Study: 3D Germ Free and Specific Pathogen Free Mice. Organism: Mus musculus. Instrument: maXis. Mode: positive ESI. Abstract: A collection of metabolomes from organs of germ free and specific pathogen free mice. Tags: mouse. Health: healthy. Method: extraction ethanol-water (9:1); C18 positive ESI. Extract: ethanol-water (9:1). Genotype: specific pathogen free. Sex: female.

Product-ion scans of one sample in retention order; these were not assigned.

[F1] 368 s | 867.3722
(184.0725,0.110)
(393.0694,0.093)
(437.1880,0.118)
(449.1974,0.091)
(453.1665,1.000)
(453.2610,0.120)
(454.1738,0.326)
(455.1749,0.347)
(456.1737,0.112)
(603.0875,0.091)
(689.4518,0.104)
(697.2455,0.106)
(831.0220,0.103)
(864.5377,0.123)

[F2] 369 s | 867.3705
(184.0790,0.057)
(335.2191,0.072)
(356.9605,0.067)
(374.9148,0.066)
(437.1941,0.415)
(438.1933,0.098)
(448.2791,0.057)
(453.1671,1.000)
(454.1699,0.281)
(455.1681,0.124)
(456.1615,0.076)
(457.2587,0.070)
(750.0955,0.064)
(761.0892,0.060)

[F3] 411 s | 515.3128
(86.1029,0.051)
(104.1112,0.396)
(146.9833,0.056)
(239.2489,0.039)
(251.1318,0.036)
(313.2771,0.059)
(402.1666,0.040)
(438.1945,0.036)
(453.2094,0.043)
(459.2489,1.000)
(459.3207,0.042)
(460.2507,0.135)
(478.3339,0.039)
(515.3102,0.092)

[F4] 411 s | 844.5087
(98.9893,0.088)
(104.1133,0.199)
(184.0775,0.096)
(206.0667,0.082)
(313.2882,0.084)
(459.2476,0.179)
(459.2873,0.148)
(460.2506,0.157)
(463.2891,0.080)
(518.3238,1.000)
(519.3268,0.335)
(520.3352,0.098)
(577.2830,0.087)
(634.0495,0.087)

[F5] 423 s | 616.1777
(184.0748,0.167)
(185.0806,0.157)
(198.0534,0.122)
(262.8025,0.143)
(263.1893,0.127)
(282.1720,0.143)
(314.2524,0.143)
(319.2255,0.359)
(321.2397,0.196)
(322.2706,0.145)
(349.2362,0.375)
(459.2375,0.127)
(558.1680,0.122)
(616.1731,1.000)

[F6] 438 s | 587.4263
(229.1681,0.155)
(233.0815,0.163)
(247.9697,0.220)
(293.2059,0.231)
(294.1712,0.158)
(317.2062,1.000)
(318.2132,0.242)
(319.2321,0.171)
(323.1599,0.168)
(339.1988,0.163)
(349.2368,0.174)
(358.8452,0.163)
(437.3003,0.185)
(445.2968,0.174)

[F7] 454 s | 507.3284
(110.0416,0.134)
(121.1052,0.112)
(155.0928,0.116)
(156.0821,0.137)
(200.1062,0.129)
(229.1038,0.104)
(229.1525,0.117)
(240.1038,0.102)
(242.1224,0.159)
(391.0026,0.094)
(409.7752,0.111)
(426.8292,0.109)
(463.2629,0.095)
(507.3284,1.000)

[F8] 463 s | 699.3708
(88.0452,0.114)
(99.0491,0.210)
(184.0770,0.175)
(215.1028,0.108)
(335.2079,0.118)
(373.1537,0.127)
(439.2924,0.110)
(439.3376,1.000)
(440.3417,0.289)
(461.6854,0.105)
(463.3463,0.145)
(467.0140,0.108)
(544.2729,0.105)
(658.3111,0.126)

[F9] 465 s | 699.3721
(81.0793,0.189)
(121.1119,0.144)
(184.0767,0.324)
(267.2878,0.144)
(271.1199,0.142)
(339.2904,0.162)
(341.2968,0.231)
(364.2609,0.144)
(377.2625,0.144)
(414.8937,0.153)
(439.3405,1.000)
(439.4179,0.171)
(440.3487,0.273)
(441.3557,0.169)

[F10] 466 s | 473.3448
(115.0131,0.101)
(135.0492,0.092)
(135.1232,0.082)
(148.1398,0.085)
(153.0425,0.119)
(163.0291,0.114)
(164.9254,0.096)
(235.0972,0.085)
(267.1023,0.085)
(295.3204,0.112)
(320.0861,0.087)
(331.2672,0.089)
(379.0403,0.089)
(473.3443,1.000)

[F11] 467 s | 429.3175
(119.0901,0.070)
(120.1074,0.072)
(123.1258,0.058)
(153.0521,0.071)
(158.9707,0.070)
(173.1347,0.058)
(215.1811,0.069)
(275.9915,0.079)
(312.2883,0.063)
(324.3250,0.090)
(324.8222,0.072)
(325.3311,0.084)
(343.2233,0.061)
(429.3167,1.000)

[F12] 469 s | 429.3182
(111.1222,0.066)
(129.0605,0.065)
(131.0121,0.073)
(133.1021,0.076)
(135.1186,0.066)
(150.0298,0.072)
(162.1015,0.067)
(212.0150,0.076)
(324.3295,0.145)
(327.0778,0.066)
(339.2269,0.067)
(351.1815,0.072)
(400.9347,0.083)
(429.3180,1.000)
